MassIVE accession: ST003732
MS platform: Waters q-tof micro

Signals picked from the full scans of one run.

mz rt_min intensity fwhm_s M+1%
186.222 8.14 1.5e3 23 -
895.713 8.14 4.8e3 2 -
1000.780 8.14 1.6e3 2 -
904.723 8.14 1.6e3 2 -
883.794 8.15 3.4e3 3 -
1005.863 8.15 1.8e3 6 -
962.764 8.15 1.4e3 3 -
950.756 8.15 1.8e3 5 -
855.729 8.15 1.5e3 1 -
940.830 8.16 5.0e3 7 -
919.758 8.16 2.2e3 2 -
935.738 8.16 2.0e3 7 -
922.738 8.17 3.9e3 2 -
884.797 8.17 3.5e3 2 -
834.789 8.17 3.4e3 3 -
936.748 8.17 2.0e3 3 50
809.775 8.17 2.0e3 3 -
1080.945 8.17 1.7e3 1 37
813.728 8.17 1.7e3 2 47
301.143 8.17 1.4e3 2 -
987.871 8.17 1.4e3 2 -
1079.939 8.17 1.4e3 4 -
919.771 8.18 3.3e3 7 61
968.856 8.18 3.1e3 1 -
856.739 8.18 1.7e3 3 -
808.773 8.18 3.6e3 2 -
835.790 8.18 1.7e3 3 -
1005.877 8.18 1.5e3 2 -
986.850 8.19 2.1e3 3 62
858.777 8.19 1.6e3 2 -
966.850 8.19 2.4e3 7 -
664.453 8.19 2.0e3 2 39
859.793 8.19 1.5e3 1 -
935.797 8.19 2.1e3 2 -
1005.865 8.20 1.5e3 2 -
958.873 8.20 2.7e3 4 53
926.739 8.20 1.6e3 1 -
1053.929 8.21 2.2e3 2 74
932.857 8.21 7.8e3 4 43
949.753 8.21 7.0e3 4 -
951.758 8.21 2.2e3 3 -
937.843 8.21 1.5e3 4 73
957.860 8.22 2.3e3 2 -
960.828 8.22 1.8e3 4 -
604.537 8.22 1.7e3 2 -
910.815 8.22 8.9e3 3 59
970.861 8.22 3.2e3 5 -
859.776 8.22 2.2e3 2 -
664.446 8.22 2.0e3 2 -
909.783 8.22 6.2e3 6 -
950.756 8.22 4.5e3 4 -
941.825 8.22 2.2e3 3 -
915.771 8.22 1.5e3 2 -
603.535 8.23 3.3e3 3 -
926.753 8.23 1.7e3 1 -
885.809 8.23 5.9e3 2 -
912.828 8.23 2.6e3 4 -
790.556 8.23 2.2e3 8 -
889.751 8.23 2.0e3 3 -
577.518 8.24 8.4e3 3 45
941.838 8.24 2.3e3 2 -
884.797 8.24 1.1e4 2 -
934.814 8.24 4.7e3 2 21
886.802 8.24 1.8e3 3 38
971.864 8.24 1.4e3 4 -
926.819 8.24 4.2e3 3 -
858.756 8.24 3.8e3 3 -
961.827 8.25 1.6e3 1 -
551.503 8.25 8.2e3 3 38
832.746 8.25 1.6e3 1 -
969.894 8.25 1.5e3 2 -
854.800 8.25 6.0e3 3 -
874.709 8.26 2.3e3 2 -
900.731 8.26 1.4e3 2 -
950.776 8.27 3.0e3 2 -
859.791 8.27 2.3e3 1 -
664.456 8.27 3.3e3 19 -
668.632 8.28 9.7e3 2 54
161.132 8.28 2.8e3 3 -
673.588 8.28 7.7e3 2 40
147.117 8.28 1.8e3 3 -
135.117 8.28 1.7e3 3 -
689.563 8.28 1.5e3 3 -
326.380 8.28 1.5e3 6 -
1019.942 8.28 1.4e3 2 85
980.863 8.29 8.8e3 7 74
969.858 8.29 5.3e3 11 -
694.648 8.29 2.7e3 3 64
699.602 8.29 2.3e3 3 -
1007.885 8.29 2.2e3 6 -
243.209 8.29 1.5e3 4 -
952.830 8.30 4.3e3 3 53
243.212 8.30 1.7e3 4 -
970.860 8.31 3.5e3 8 37
985.812 8.31 2.8e3 5 60
925.744 8.31 1.4e3 2 -
982.870 8.31 4.1e3 6 -
996.874 8.31 2.2e3 6 -
725.619 8.31 1.5e3 3 73
834.789 8.31 8.6e3 6 57
921.787 8.31 5.0e3 5 68
861.806 8.31 3.4e3 4 -
561.524 8.31 2.1e3 4 28
1006.880 8.31 2.0e3 6 -
936.849 8.31 1.4e3 2 82
922.788 8.32 3.2e3 3 -
720.664 8.32 2.6e3 3 44
910.833 8.32 2.2e3 1 -
959.803 8.32 1.0e4 5 75
839.784 8.32 7.3e3 2 -
840.757 8.32 5.0e3 4 26
897.778 8.32 2.9e3 4 -
975.775 8.32 5.9e3 3 60
923.748 8.32 4.9e3 2 -
995.872 8.32 3.6e3 5 -
875.814 8.32 2.5e3 5 -
958.858 8.32 2.4e3 4 -
911.816 8.32 2.2e3 2 -
844.746 8.32 2.0e3 2 32
747.682 8.32 1.7e3 2 -
1032.879 8.32 1.4e3 3 -
563.537 8.33 2.5e3 4 48
888.825 8.33 1.6e3 4 -
839.739 8.33 4.9e3 4 -
836.795 8.33 2.9e3 4 -
746.680 8.33 2.2e3 3 -
983.873 8.33 1.9e3 4 -
186.224 8.33 1.5e3 1 -
901.827 8.33 1.4e3 4 -
813.729 8.34 7.5e3 3 57
535.507 8.34 4.0e3 3 -
860.803 8.34 3.6e3 7 -
893.826 8.34 3.3e3 5 -
937.760 8.34 3.0e3 4 -
862.811 8.34 2.5e3 9 -
791.747 8.34 2.4e3 2 -
915.776 8.34 1.9e3 3 -
1001.792 8.34 1.8e3 3 -
808.774 8.34 9.7e3 3 52
911.745 8.34 9.5e3 3 62
829.710 8.34 4.9e3 3 56
911.835 8.34 1.8e3 3 -
837.795 8.34 1.5e3 2 -
537.523 8.35 3.4e3 4 37
849.798 8.35 2.2e3 3 -
871.714 8.35 2.1e3 1 -
1066.917 8.35 2.0e3 4 97
938.762 8.35 1.9e3 5 50
536.510 8.35 1.7e3 4 -
869.756 8.35 1.1e4 5 -
949.761 8.35 6.1e3 8 -
509.492 8.35 2.9e3 2 -
871.754 8.35 2.3e3 3 -
1066.907 8.35 2.3e3 3 87
951.765 8.35 1.9e3 5 33
935.784 8.35 1.6e3 2 -
968.855 8.35 1.4e3 4 -
787.717 8.36 3.1e3 2 54
1040.898 8.36 3.1e3 2 64
840.739 8.36 2.1e3 3 -
788.716 8.36 1.5e3 3 34
803.686 8.36 1.4e3 3 -
885.730 8.36 8.5e3 4 66
782.759 8.36 2.8e3 2 -
889.764 8.36 1.6e3 3 -
823.775 8.36 1.4e3 1 -
867.808 8.36 2.2e3 6 -
884.799 8.36 2.0e3 3 -
923.735 8.36 1.7e3 1 -
870.760 8.37 6.3e3 6 -
855.721 8.37 3.8e3 2 -
708.507 8.37 1.5e3 1 -
860.712 8.37 2.0e3 3 42
936.831 8.38 2.9e3 2 -
886.819 8.38 1.9e3 2 -
941.795 8.38 1.7e3 3 -
937.849 8.38 1.6e3 1 -
843.742 8.38 5.2e3 3 51
959.797 8.38 4.0e3 3 -
859.713 8.38 3.8e3 2 57
326.381 8.38 1.7e3 2 -
907.761 8.38 3.8e3 3 -
880.824 8.38 1.5e3 1 -
383.369 8.39 1.6e3 2 36
722.505 8.39 1.5e3 3 -
923.761 8.39 2.7e3 1 56
915.781 8.39 2.3e3 3 -
938.855 8.39 1.8e3 3 -
968.874 8.39 1.4e3 1 -
931.751 8.39 2.1e3 2 66
937.819 8.40 2.9e3 2 -
942.845 8.40 2.9e3 9 -
958.867 8.40 2.4e3 1 -
860.820 8.40 2.0e3 1 -
953.775 8.40 1.4e3 1 -
917.807 8.41 5.2e3 3 -
934.773 8.41 2.9e3 2 -
884.778 8.41 1.5e3 1 -
841.761 8.41 1.5e3 3 -
918.806 8.42 2.8e3 2 40
